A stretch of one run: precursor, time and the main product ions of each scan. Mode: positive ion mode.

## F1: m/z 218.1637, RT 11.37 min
strong (>30%): 105.067
medium (5-30%): 91.048 102.082 103.049 116.098 133.068

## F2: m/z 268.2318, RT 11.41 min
strong (>30%): 91.047 95.079 105.070 107.083 109.096 121.094
medium (5-30%): 93.070 103.052 119.081 131.084

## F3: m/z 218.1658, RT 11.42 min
strong (>30%): 105.064
medium (5-30%): 102.089 103.050 104.055 106.069 116.100 122.096
weak (<5%): 95.077 107.051 117.110

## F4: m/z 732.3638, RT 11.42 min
strong (>30%): 278.107 335.199 373.215 390.245 391.231 408.254 409.253
medium (5-30%): 363.226 392.234 405.147

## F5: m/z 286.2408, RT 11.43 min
strong (>30%): 91.048 95.080 105.066 107.083 109.096
medium (5-30%): 93.064 100.072 119.081 121.095 135.107

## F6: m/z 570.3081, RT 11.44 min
strong (>30%): 268.229
medium (5-30%): 95.082 107.077 109.103 266.213 269.229 294.190 553.223 556.164 568.151

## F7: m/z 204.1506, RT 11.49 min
strong (>30%): 103.047 105.066
medium (5-30%): 92.045 93.051 100.077 107.040 116.045 116.104 142.164 148.164

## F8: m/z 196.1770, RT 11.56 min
strong (>30%): 95.079 98.058
medium (5-30%): 91.050 96.079 105.073 107.080 109.097 115.052 123.086 124.105

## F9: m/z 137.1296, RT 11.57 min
strong (>30%): 91.050 120.041
medium (5-30%): 92.046 93.054

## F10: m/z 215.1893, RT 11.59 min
strong (>30%): 91.046 95.079 100.070 102.088 107.046 116.105
medium (5-30%): 96.075 98.057 115.052 117.055

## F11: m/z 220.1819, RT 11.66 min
strong (>30%): 104.047 109.050 110.053 122.057
medium (5-30%): 91.043 94.055 103.052 105.061 117.051 123.065

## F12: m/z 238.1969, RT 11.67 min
strong (>30%): 104.046 109.050 122.058
medium (5-30%): 91.039 108.044 110.054 117.055 118.065 123.061 136.075

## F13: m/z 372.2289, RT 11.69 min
strong (>30%): 312.088 355.200 372.225
medium (5-30%): 120.050 294.080 337.199 338.180 354.267 356.203 357.213

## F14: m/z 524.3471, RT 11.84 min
strong (>30%): 354.281 372.293 524.345
medium (5-30%): 309.172 316.106 337.261 355.269 373.292 393.088 522.210

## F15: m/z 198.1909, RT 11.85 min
strong (>30%): 91.048 93.063 95.079 97.090 100.072 107.081 109.101 111.078 114.093
medium (5-30%): 121.101

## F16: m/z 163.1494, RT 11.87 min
strong (>30%): 91.047 105.068
medium (5-30%): 93.049 95.081 106.070 107.078 121.028 121.087 122.051 123.084

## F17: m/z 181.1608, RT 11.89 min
strong (>30%): 95.075 107.084
medium (5-30%): 91.050 93.059 97.097 98.981 109.107 110.097 111.097 119.075

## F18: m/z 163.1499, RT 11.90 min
strong (>30%): 95.077 105.067 107.085
medium (5-30%): 91.049 93.064 94.068 103.045 106.085 108.088 121.098

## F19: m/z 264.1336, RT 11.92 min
strong (>30%): 106.037 107.036 121.046 123.062 148.062 164.018 196.070
medium (5-30%): 105.063 108.037 122.058

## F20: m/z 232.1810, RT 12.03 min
strong (>30%): 105.066 116.104
medium (5-30%): 103.047 106.068 122.089
weak (<5%): 117.104

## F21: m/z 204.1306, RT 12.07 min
strong (>30%): 88.067 91.039 104.057 116.104 120.042
medium (5-30%): 105.084 106.060 123.113 128.056 145.067

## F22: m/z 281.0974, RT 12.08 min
strong (>30%): 91.048 103.016 105.069
medium (5-30%): 95.077 107.077 116.050 119.081 121.085 146.025 263.070

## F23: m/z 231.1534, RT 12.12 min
strong (>30%): 105.065 116.103
medium (5-30%): 91.049 93.067 95.082 103.051 109.068 121.062 128.061 129.069

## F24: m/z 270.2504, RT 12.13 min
strong (>30%): 91.050 92.052 95.079 100.067 103.053 105.071 107.083 108.090 136.079
medium (5-30%): 114.083

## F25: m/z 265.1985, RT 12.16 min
strong (>30%): 109.062 121.062
medium (5-30%): 91.048 103.050 105.066 107.078 119.082 122.066 123.078 149.064

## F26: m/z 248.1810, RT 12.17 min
strong (>30%): 91.048 103.049 105.066 109.057 121.063
medium (5-30%): 93.068 95.078 106.070 107.072 115.045

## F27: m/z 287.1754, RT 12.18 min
strong (>30%): 95.080 105.073 107.075 109.095 114.087 271.183
medium (5-30%): 91.045 93.062 117.055 121.091

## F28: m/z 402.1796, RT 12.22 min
strong (>30%): 384.165
medium (5-30%): 278.105 385.169 402.180

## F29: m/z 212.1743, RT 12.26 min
strong (>30%): 91.046 93.065 95.079 96.080 98.051 105.066 107.091
medium (5-30%): 111.072 115.051 121.097

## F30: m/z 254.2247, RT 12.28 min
strong (>30%): 91.048 95.079 97.059 107.082 109.098 121.097
medium (5-30%): 93.066 105.066 113.059 135.113

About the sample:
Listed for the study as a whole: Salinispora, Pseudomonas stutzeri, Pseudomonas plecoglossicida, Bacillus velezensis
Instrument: micrOTOF-Q II
Preparation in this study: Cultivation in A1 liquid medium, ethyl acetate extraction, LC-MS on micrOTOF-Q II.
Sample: medium: A1 liquid medium; material: culture extract; extract: ethyl acetate
Title: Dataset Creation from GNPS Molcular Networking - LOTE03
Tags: Marine, Bacteria
